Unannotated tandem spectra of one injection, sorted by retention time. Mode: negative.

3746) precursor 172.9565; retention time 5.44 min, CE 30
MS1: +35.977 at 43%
peak,mz,Height
1,154.946,100
2,172.956,21

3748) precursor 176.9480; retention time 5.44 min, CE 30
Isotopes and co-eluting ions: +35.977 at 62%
peak,mz,Height
1,156.941,100
2,176.948,15
3,158.938,9
4,94.979,6

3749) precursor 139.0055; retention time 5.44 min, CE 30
peak,mz,Height
1,96.959,100
2,139.005,31
3,123.191,7
4,116.917,6

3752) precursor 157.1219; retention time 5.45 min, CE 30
peak,mz,Height
1,157.122,100
2,113.925,76
3,98.938,18
4,75.007,12
5,93.053,11
6,113.095,3
7,139.076,3

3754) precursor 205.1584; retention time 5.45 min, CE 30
peak,mz,Height
1,205.158,100
2,203.204,2
3,101.105,2

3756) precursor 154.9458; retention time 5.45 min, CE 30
peak,mz,Height
1,154.946,100
2,72.991,4
3,128.563,1
4,133.435,1
5,81.029,1

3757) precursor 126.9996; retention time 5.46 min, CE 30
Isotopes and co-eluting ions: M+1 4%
peak,mz,Height
1,98.166,100
2,125.345,85

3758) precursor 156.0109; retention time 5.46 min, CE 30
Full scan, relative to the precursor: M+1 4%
peak,mz,Height
1,156.011,100
2,92.049,44
3,79.979,3
4,78.972,3

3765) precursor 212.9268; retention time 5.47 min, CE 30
peak,mz,Height
1,149.115,100
2,147.099,50
3,142.003,20
4,93.052,20
5,141.000,17
6,92.049,17
7,136.042,14
8,157.014,13
9,156.011,9
10,137.045,9
11,148.112,6

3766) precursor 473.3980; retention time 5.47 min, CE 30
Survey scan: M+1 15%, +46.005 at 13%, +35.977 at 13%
peak,mz,Height
1,473.398,100
2,203.218,2

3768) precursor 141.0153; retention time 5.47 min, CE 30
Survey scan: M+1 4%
peak,mz,Height
1,109.096,100
2,97.026,92
3,77.896,92
4,79.085,91
5,125.866,90
6,102.998,89
7,106.883,87
8,129.862,86
9,128.089,86
10,71.045,85
11,127.859,83
12,71.992,82
13,89.072,82
14,73.059,81

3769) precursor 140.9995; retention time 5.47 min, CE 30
peak,mz,Height
1,70.571,100
2,78.681,100
3,74.204,100
4,134.502,97
5,115.931,94

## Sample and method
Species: Homo sapiens
Instrument: Thermo Q Exactive Plus Orbitrap
Sample: method: CSH, negative mode; material: jejunum lumen supernatant; time: time point 1; factor: Time point 1
Project: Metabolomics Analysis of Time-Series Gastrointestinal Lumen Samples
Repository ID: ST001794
